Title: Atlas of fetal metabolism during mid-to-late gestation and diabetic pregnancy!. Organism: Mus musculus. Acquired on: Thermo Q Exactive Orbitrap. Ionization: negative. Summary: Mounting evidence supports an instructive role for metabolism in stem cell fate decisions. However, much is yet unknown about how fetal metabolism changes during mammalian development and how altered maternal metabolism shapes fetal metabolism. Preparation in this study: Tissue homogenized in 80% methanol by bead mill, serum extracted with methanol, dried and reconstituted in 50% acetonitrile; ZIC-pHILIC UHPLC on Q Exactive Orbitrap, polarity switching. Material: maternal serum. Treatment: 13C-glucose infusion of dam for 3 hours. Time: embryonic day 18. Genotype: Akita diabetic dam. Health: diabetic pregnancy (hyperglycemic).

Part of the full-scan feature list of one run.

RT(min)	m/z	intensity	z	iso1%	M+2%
24.14	182.9374	1.3e5	-	-	-
24.14	184.9514	3.0e4	-	-	-
24.14	94.9688	3.0e4	-	-	-
24.20	184.8927	4.6e4	-	-	-
24.26	343.9934	6.5e4	-	-	-
24.38	166.1110	1.6e4	-	-	-
24.44	182.9296	5.7e4	-	-	-
24.44	182.9966	3.8e4	-	-	-
24.50	182.9459	4.2e4	-	-	-
24.50	182.9255	2.0e4	-	-	-
24.56	182.9374	1.4e5	-	-	-
24.62	291.0823	3.2e4	-	-	-
24.68	184.9862	5.2e4	-	-	-
24.80	94.9544	2.3e4	-	-	-
24.80	166.0314	2.0e4	-	-	-
24.86	185.0248	4.1e4	-	-	-
24.92	182.9878	1.4e5	-	-	-
24.98	95.0037	2.2e4	-	-	-
25.04	182.9350	1.7e5	-	-	-
25.04	184.9317	5.3e4	-	-	-
25.10	184.8950	3.3e4	-	-	-
25.16	185.0272	4.3e4	-	-	-
25.22	183.0274	1.3e5	-	-	-
25.22	166.1088	2.0e4	-	-	-
25.28	182.9904	1.5e5	-	-	-
25.28	182.9372	1.5e5	-	-	-
25.28	182.9302	6.2e4	-	-	-
25.28	166.0752	2.7e4	-	-	-
25.39	182.8962	1.3e5	-	-	-
25.39	182.9797	4.1e4	-	-	-
25.39	167.0522	1.7e4	-	-	-
25.45	94.9685	2.2e4	-	-	-
25.63	184.8930	4.1e4	-	-	-
25.63	94.9690	2.4e4	-	-	-
25.63	165.9957	2.1e4	-	-	-
25.63	169.0855	1.6e4	-	-	-
25.81	183.0294	1.3e5	-	-	-
25.87	182.9369	1.6e5	-	-	-
25.87	167.0520	1.7e4	-	-	-
25.93	184.9311	5.3e4	-	-	-
25.93	166.0288	3.2e4	-	-	-
25.99	182.8986	1.2e5	-	-	-
25.99	165.9975	1.8e4	-	-	-
26.05	166.1098	2.3e4	-	-	-
26.05	95.0037	2.0e4	-	-	-
26.11	167.0521	1.9e4	-	-	-
26.16	182.8964	1.2e5	-	-	-
26.16	182.9438	3.1e4	-	-	-
26.16	94.9545	1.9e4	-	-	-
26.40	166.0454	1.8e4	-	-	-
26.40	183.0020	1.5e4	-	-	-
26.45	183.0267	1.3e5	-	-	-
26.45	184.9519	3.3e4	-	-	-
26.57	182.8987	1.2e5	-	-	-
26.63	182.9877	1.3e5	-	-	-
26.63	167.0521	2.1e4	-	-	-
26.69	183.0291	1.3e5	-	-	-
26.81	182.8960	1.2e5	-	-	-
26.86	182.9834	1.6e4	-	-	-
26.92	182.9962	4.9e4	-	-	-
26.92	182.9457	4.0e4	-	-	-
26.92	166.0458	1.9e4	-	-	-
26.98	182.9549	1.1e5	-	-	-
26.98	182.9299	6.4e4	-	-	-
26.98	184.9518	3.7e4	-	-	-
26.98	79.9554	2.8e4	-	-	-
27.03	167.0521	2.2e4	-	-	-
27.32	182.8990	8.2e4	-	-	-
27.38	166.0455	2.0e4	-	-	-
27.44	182.9368	1.6e5	-	-	-
27.44	185.0265	4.4e4	-	-	-
27.49	182.9872	1.3e5	-	-	-
27.55	184.9850	3.8e4	-	-	-
27.55	166.0743	2.4e4	-	-	-
27.61	184.8915	3.9e4	-	-	-
